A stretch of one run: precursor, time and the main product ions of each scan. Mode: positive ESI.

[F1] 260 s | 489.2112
489.216,"999"
217.121,"352"
471.202,"300"
446.863,"294"
337.186,"242"
464.876,"239"
445.225,"231"
259.096,"229"
427.213,"226"
413.155,"166"
161.061,"155"
472.207,"145"
466.877,"139"
133.063,"137"

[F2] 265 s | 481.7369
481.738,"999"
412.210,"49"
472.729,"49"
404.137,"48"
469.156,"44"
433.212,"43"
458.737,"40"
175.040,"38"
181.088,"34"
466.720,"34"
443.930,"34"
357.658,"33"
452.671,"33"
280.063,"31"

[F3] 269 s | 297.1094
297.109,"999"
269.910,"37"
283.053,"37"
268.164,"36"
171.839,"34"
226.122,"33"
232.923,"31"
235.182,"31"
261.937,"31"
285.945,"31"
248.946,"30"
280.121,"28"
270.916,"27"
251.074,"26"

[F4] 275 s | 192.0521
169.034,"999"
178.042,"975"
187.044,"718"
160.031,"610"
123.014,"245"
141.043,"233"
181.041,"227"
178.008,"221"
190.050,"203"
183.047,"185"
152.057,"180"
161.030,"168"
192.051,"168"
165.169,"155"

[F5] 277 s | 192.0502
178.040,"999"
169.035,"553"
187.041,"280"
188.952,"117"
127.052,"103"
88.970,"99"
144.088,"96"
178.011,"96"
100.990,"89"
190.049,"89"
160.030,"85"
141.071,"81"
174.053,"81"
165.016,"74"

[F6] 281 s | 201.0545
176.979,"999"
121.025,"470"
145.071,"385"
196.002,"206"
194.993,"202"
141.003,"152"
145.048,"148"
197.055,"148"
142.022,"143"
178.040,"143"
156.990,"125"
107.998,"116"
144.058,"112"
187.063,"112"

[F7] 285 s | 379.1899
159.008,"999"
379.187,"212"
95.009,"123"
243.100,"91"
238.992,"63"
358.015,"54"
161.007,"51"
127.036,"47"
302.126,"46"
313.142,"46"
350.131,"41"
358.106,"40"
160.005,"38"
217.126,"38"

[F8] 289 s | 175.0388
175.041,"999"
162.044,"611"
171.048,"475"
147.042,"91"
134.012,"67"
172.097,"63"
153.019,"61"
120.013,"52"
91.051,"48"
119.049,"48"
170.041,"48"
166.920,"46"
124.034,"44"
171.017,"44"

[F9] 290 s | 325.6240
282.096,"999"
105.031,"657"
220.137,"387"
239.077,"387"
266.161,"387"
255.061,"378"
217.054,"369"
95.010,"360"
270.937,"342"
317.071,"315"
294.104,"306"
297.107,"297"
213.065,"288"
235.074,"288"

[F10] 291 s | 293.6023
175.038,"999"
282.098,"819"
273.095,"791"
179.063,"694"
147.095,"541"
253.078,"527"
260.102,"527"
287.306,"444"
220.071,"416"
290.146,"416"
205.049,"389"
189.056,"375"
199.070,"375"
272.094,"375"

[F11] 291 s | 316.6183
282.094,"999"
149.059,"370"
294.102,"284"
95.012,"147"
273.089,"132"
291.095,"120"
283.096,"112"
221.080,"81"
243.048,"77"
251.095,"77"
285.100,"76"
207.086,"68"
261.106,"65"
199.068,"60"

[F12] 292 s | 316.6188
282.098,"999"
149.059,"384"
294.101,"293"
291.101,"118"
273.093,"107"
277.145,"98"
119.082,"60"
150.060,"60"
242.089,"60"
225.117,"58"
186.086,"57"
224.088,"54"
282.048,"54"
189.087,"52"

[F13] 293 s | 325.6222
239.070,"999"
229.086,"888"
307.092,"846"
255.063,"666"
307.907,"555"
121.034,"541"
230.051,"541"
297.114,"541"
266.118,"486"
230.075,"458"
113.061,"444"
214.059,"430"
304.003,"416"
219.073,"402"

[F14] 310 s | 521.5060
274.068,"999"
498.495,"337"
273.066,"272"
275.079,"204"
519.149,"178"
259.056,"133"
507.471,"117"
474.157,"114"
443.280,"110"
330.973,"104"
159.046,"101"
203.053,"101"
250.915,"101"
403.114,"97"

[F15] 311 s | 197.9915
174.972,"999"
192.985,"357"
176.976,"319"
152.953,"208"
194.043,"191"
121.031,"136"
155.072,"136"
151.978,"128"
115.950,"106"
176.018,"106"
187.072,"106"
156.960,"98"
158.947,"98"
179.067,"98"

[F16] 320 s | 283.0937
283.092,"999"
152.994,"156"
235.106,"131"
230.934,"124"
159.080,"107"
168.180,"107"
217.008,"104"
251.074,"104"
247.245,"86"
114.093,"83"
167.072,"83"
207.033,"83"
224.108,"83"
263.987,"83"

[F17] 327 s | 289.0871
275.075,"999"
266.071,"890"
229.086,"341"
257.067,"241"
251.069,"155"
285.045,"85"
211.076,"83"
267.070,"67"
287.085,"64"
175.038,"63"
187.040,"62"
213.054,"59"
276.077,"57"
121.026,"55"

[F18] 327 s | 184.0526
161.036,"999"
170.041,"765"
179.044,"460"
152.030,"271"
182.051,"103"
143.028,"86"
133.041,"84"
170.014,"64"
180.953,"61"
173.053,"57"
129.074,"54"
124.033,"52"
155.058,"52"
157.882,"50"

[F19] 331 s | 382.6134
371.104,"999"
266.069,"694"
380.110,"317"
257.064,"230"
229.086,"210"
275.075,"203"
362.099,"132"
285.038,"131"
303.056,"121"
372.109,"91"
211.077,"89"
175.040,"83"
248.063,"77"
371.841,"67"

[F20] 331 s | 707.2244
251.068,"999"
476.138,"430"
269.078,"299"
479.150,"259"
371.107,"211"
252.071,"156"
266.070,"151"
477.145,"90"
229.085,"68"
362.101,"57"
257.064,"55"
275.076,"50"
270.079,"48"
480.147,"46"

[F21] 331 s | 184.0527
170.043,"999"
161.037,"952"
159.971,"333"
179.044,"284"
182.048,"148"
131.976,"140"
141.964,"128"
97.974,"95"
155.088,"77"
113.967,"75"
165.066,"73"
172.033,"69"
174.064,"69"
184.051,"69"

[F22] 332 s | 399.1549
399.155,"999"
134.060,"976"
152.070,"394"
234.112,"268"
135.061,"88"
235.111,"83"
248.094,"75"
275.070,"72"
159.080,"71"
245.099,"64"
387.122,"55"
198.064,"54"
229.083,"54"
216.104,"52"

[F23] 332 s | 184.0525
170.043,"999"
161.038,"605"
179.048,"456"
184.056,"241"
113.961,"192"
152.030,"166"
159.971,"160"
97.969,"143"
142.045,"140"
152.066,"130"
174.971,"120"
165.141,"114"
172.965,"111"
170.165,"107"

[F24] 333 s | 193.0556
193.052,"999"
170.041,"652"
161.036,"528"
179.043,"495"
178.025,"289"
135.045,"285"
152.034,"239"
127.014,"186"
135.024,"157"
184.061,"153"
134.028,"136"
133.039,"128"
172.797,"120"
170.181,"111"

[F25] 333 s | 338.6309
337.106,"999"
158.015,"334"
98.976,"244"
286.073,"202"
116.987,"187"
169.103,"125"
247.088,"110"
195.108,"98"
227.071,"98"
85.066,"92"
236.074,"83"
337.037,"82"
287.076,"78"
234.085,"77"

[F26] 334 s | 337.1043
337.107,"999"
98.975,"166"
229.089,"128"
312.925,"112"
295.107,"101"
317.944,"97"
221.038,"79"
181.023,"77"
194.081,"74"
257.084,"74"
224.085,"67"
280.051,"67"
313.188,"67"
158.017,"65"

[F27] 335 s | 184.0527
161.037,"999"
170.042,"725"
179.045,"639"
159.969,"327"
141.960,"322"
137.038,"216"
143.031,"207"
131.974,"192"
133.980,"192"
182.052,"192"
163.968,"187"
177.976,"183"
162.009,"173"
163.034,"163"

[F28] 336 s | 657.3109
657.309,"999"
413.176,"189"
453.210,"82"
227.085,"75"
414.185,"62"
454.216,"48"
245.142,"43"
147.079,"29"
355.137,"26"
187.092,"24"
412.982,"22"
209.078,"21"
229.085,"21"
228.132,"21"

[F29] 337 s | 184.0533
170.040,"999"
161.036,"833"
179.049,"318"
159.967,"265"
105.033,"257"
152.029,"223"
113.965,"182"
84.957,"163"
163.001,"148"
173.046,"125"
154.026,"117"
141.070,"114"
157.975,"98"
179.017,"98"

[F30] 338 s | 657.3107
657.310,"999"
413.175,"169"
227.091,"81"
267.121,"57"
453.208,"54"
227.125,"41"
414.177,"37"
453.165,"35"
400.155,"27"
552.088,"25"
246.130,"24"
421.266,"24"
449.536,"24"
229.065,"22"

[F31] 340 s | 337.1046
337.103,"999"
312.920,"119"
314.840,"100"
240.107,"89"
157.060,"87"
144.084,"80"
185.006,"80"
239.118,"80"
314.029,"71"
222.935,"69"
293.109,"69"
280.131,"65"
229.071,"61"
165.100,"58"

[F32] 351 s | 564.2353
306.146,"999"
281.078,"304"
307.150,"179"
259.096,"172"
196.112,"92"
299.089,"89"
181.088,"73"
324.155,"66"
282.079,"59"
304.155,"55"
419.652,"54"
308.153,"32"

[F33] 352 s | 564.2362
306.147,"999"
281.081,"227"
337.099,"119"
299.087,"107"
259.093,"105"
307.148,"95"
196.111,"55"
306.102,"42"
260.105,"36"
266.156,"36"
181.087,"36"
268.178,"36"
562.154,"35"
289.128,"34"

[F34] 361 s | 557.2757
367.190,"999"
145.063,"369"
243.174,"349"
81.034,"286"
557.272,"242"
259.103,"238"
183.115,"233"
303.173,"233"
213.054,"218"
219.115,"209"
313.152,"209"
375.878,"209"
339.093,"199"
381.203,"199"

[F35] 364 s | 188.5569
131.048,"999"
168.041,"435"
162.050,"200"
187.043,"195"
166.037,"179"
103.056,"164"
159.045,"133"
161.058,"133"
177.045,"102"
155.082,"97"
100.992,"87"
176.042,"87"
180.948,"72"
184.909,"56"

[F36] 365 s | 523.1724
265.083,"999"
281.077,"204"
266.087,"162"
299.089,"56"

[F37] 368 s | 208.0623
185.047,"999"
176.043,"812"
208.062,"434"
194.052,"259"
167.035,"241"
199.056,"152"
198.067,"121"
175.024,"99"
188.050,"78"
158.032,"69"
155.085,"63"
146.037,"59"
167.074,"53"
133.012,"49"

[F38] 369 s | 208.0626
176.041,"999"
185.047,"691"
167.036,"449"
194.053,"223"
208.059,"216"
184.968,"133"
167.070,"93"
182.070,"83"
125.980,"73"
168.029,"64"
205.049,"64"
147.019,"59"
165.116,"59"
196.045,"57"

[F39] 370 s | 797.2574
281.078,"999"
539.168,"397"
299.089,"259"
282.081,"144"
540.173,"113"
300.091,"59"

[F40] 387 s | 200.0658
177.051,"999"
176.041,"609"
191.066,"588"
200.064,"390"
175.973,"376"
182.071,"356"
194.056,"335"
185.048,"322"
107.970,"267"
126.001,"226"
157.035,"198"
168.044,"198"
146.063,"192"
158.065,"192"

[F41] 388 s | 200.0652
177.047,"999"
158.004,"790"
176.979,"692"
186.052,"648"
158.969,"538"
177.014,"494"
193.983,"450"
165.067,"395"
186.191,"395"
189.949,"395"
196.791,"362"
140.062,"351"
168.047,"351"
185.055,"329"

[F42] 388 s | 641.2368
399.142,"999"
297.073,"383"
315.083,"265"
233.082,"262"
400.144,"152"
243.105,"146"
619.537,"71"
338.073,"70"
353.171,"70"
601.550,"54"
380.049,"53"
317.095,"51"
639.280,"51"
259.090,"50"

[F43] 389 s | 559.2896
499.267,"999"
559.293,"895"
557.226,"357"
272.058,"252"
229.153,"246"
274.065,"242"
353.204,"242"
369.201,"235"
163.147,"232"
187.113,"222"
95.049,"219"
185.102,"212"
147.115,"202"
169.105,"202"

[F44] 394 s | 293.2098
293.207,"999"
251.075,"726"
269.079,"197"
248.051,"166"
162.013,"157"
244.072,"152"
269.921,"148"
281.076,"148"
215.072,"143"
270.096,"143"
276.123,"134"
257.017,"130"
194.162,"116"
273.091,"116"

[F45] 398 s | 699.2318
376.115,"999"
346.106,"842"
324.124,"496"
377.122,"403"
347.104,"271"
354.140,"153"
361.234,"116"
325.122,"99"
398.092,"97"
428.102,"89"
387.130,"87"
325.090,"85"
376.066,"85"
365.142,"81"

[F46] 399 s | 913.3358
324.124,"999"
346.105,"645"
267.101,"493"
325.128,"365"
685.192,"192"
398.090,"149"
347.106,"145"
285.111,"130"
591.212,"128"
593.930,"115"
428.103,"105"
590.214,"100"
447.190,"98"
92.994,"94"

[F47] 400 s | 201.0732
187.062,"999"
178.057,"991"
201.074,"843"
142.083,"108"
159.051,"102"
176.965,"97"
116.107,"91"
170.074,"88"
185.062,"88"
151.039,"85"
155.980,"82"
169.054,"82"
177.976,"82"
145.025,"77"

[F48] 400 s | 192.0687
178.058,"999"
187.063,"630"
190.067,"613"
169.053,"277"
148.042,"118"
160.047,"118"
179.064,"88"
145.020,"83"
159.073,"77"
181.064,"77"
165.037,"70"
132.084,"64"
183.054,"62"
130.034,"61"

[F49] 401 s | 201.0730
178.057,"999"
187.062,"447"
201.072,"397"
176.976,"116"
189.060,"98"
173.099,"67"
199.117,"64"
169.010,"62"
129.028,"56"
146.962,"51"
174.990,"49"
153.037,"47"
114.972,"44"
145.065,"44"

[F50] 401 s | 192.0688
178.057,"999"
187.063,"829"
190.069,"744"
169.051,"175"
148.042,"88"
163.043,"85"
192.065,"80"
179.179,"70"
158.065,"67"
180.052,"67"
145.067,"62"
151.042,"62"
175.025,"62"
178.011,"62"

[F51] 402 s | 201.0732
178.058,"999"
201.077,"601"
187.064,"469"
176.975,"185"
141.026,"182"
160.044,"144"
88.073,"129"
128.948,"125"
144.087,"98"
140.959,"95"
182.123,"95"
195.058,"95"
194.997,"87"
199.067,"87"

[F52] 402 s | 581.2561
581.257,"999"
337.107,"167"
579.258,"112"
395.169,"59"
338.103,"57"
187.097,"43"
209.079,"38"
561.283,"30"
355.145,"27"
435.203,"26"
266.147,"21"
337.071,"21"
169.045,"19"
481.359,"19"

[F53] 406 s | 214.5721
212.072,"999"
203.064,"672"
203.243,"168"
170.046,"162"
213.067,"140"
182.098,"128"
202.952,"118"
182.054,"109"
195.108,"109"
197.063,"109"
200.969,"103"
211.039,"100"
204.023,"96"
143.048,"93"

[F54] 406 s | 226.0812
212.072,"999"
203.066,"724"
215.073,"313"
224.082,"151"
201.039,"140"
174.984,"136"
219.129,"128"
159.037,"124"
211.078,"124"
205.059,"117"
214.050,"113"
170.080,"109"
141.132,"106"
194.050,"106"

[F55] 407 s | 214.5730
212.071,"999"
203.065,"944"
170.044,"200"
194.053,"154"
193.051,"104"
203.031,"102"
143.998,"100"
175.034,"93"
182.045,"93"
185.040,"93"
161.043,"77"
185.089,"73"
88.972,"68"
193.097,"68"

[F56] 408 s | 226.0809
212.070,"999"
203.066,"967"
224.080,"881"
201.043,"548"
175.044,"462"
208.059,"462"
213.062,"430"
215.821,"419"
158.971,"408"
192.039,"387"
207.983,"365"
214.059,"344"
189.067,"333"
206.871,"333"

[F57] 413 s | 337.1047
337.104,"999"
335.126,"394"
314.090,"75"
312.947,"70"
310.065,"59"
315.079,"47"
217.100,"46"
284.118,"44"
259.170,"40"
135.125,"38"
233.098,"38"
308.908,"38"
172.085,"37"
317.924,"37"

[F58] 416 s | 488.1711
488.169,"999"
272.056,"699"
244.061,"485"
273.061,"166"
471.181,"49"
470.167,"44"
201.042,"42"
269.165,"33"
274.061,"29"
245.064,"28"
472.177,"28"

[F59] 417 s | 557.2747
557.273,"999"
395.183,"529"
437.196,"370"
161.060,"364"
272.056,"329"
455.208,"320"
133.064,"294"
411.219,"282"
393.206,"267"
353.172,"232"
361.152,"223"
354.161,"215"
313.159,"203"
175.079,"188"

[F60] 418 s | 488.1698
272.056,"999"
488.171,"651"
244.061,"459"
470.164,"159"
273.059,"150"
446.865,"99"
245.068,"77"
155.086,"75"
229.033,"72"
471.163,"71"
472.180,"67"
201.043,"64"
203.072,"62"
274.065,"52"

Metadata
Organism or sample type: Citrus sinensis
Mass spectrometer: maXis 4G
Preparation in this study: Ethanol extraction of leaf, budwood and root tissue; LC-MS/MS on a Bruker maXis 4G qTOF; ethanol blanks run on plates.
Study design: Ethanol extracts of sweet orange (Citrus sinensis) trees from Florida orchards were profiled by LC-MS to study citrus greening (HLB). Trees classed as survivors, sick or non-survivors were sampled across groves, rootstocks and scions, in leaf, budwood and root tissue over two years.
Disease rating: 1
Health: Survivor
Setting: orchard grove
Material: Roots
Genotype: rootstock Swingle
Strain: Hamlin scion
Extract: ethanol
Project: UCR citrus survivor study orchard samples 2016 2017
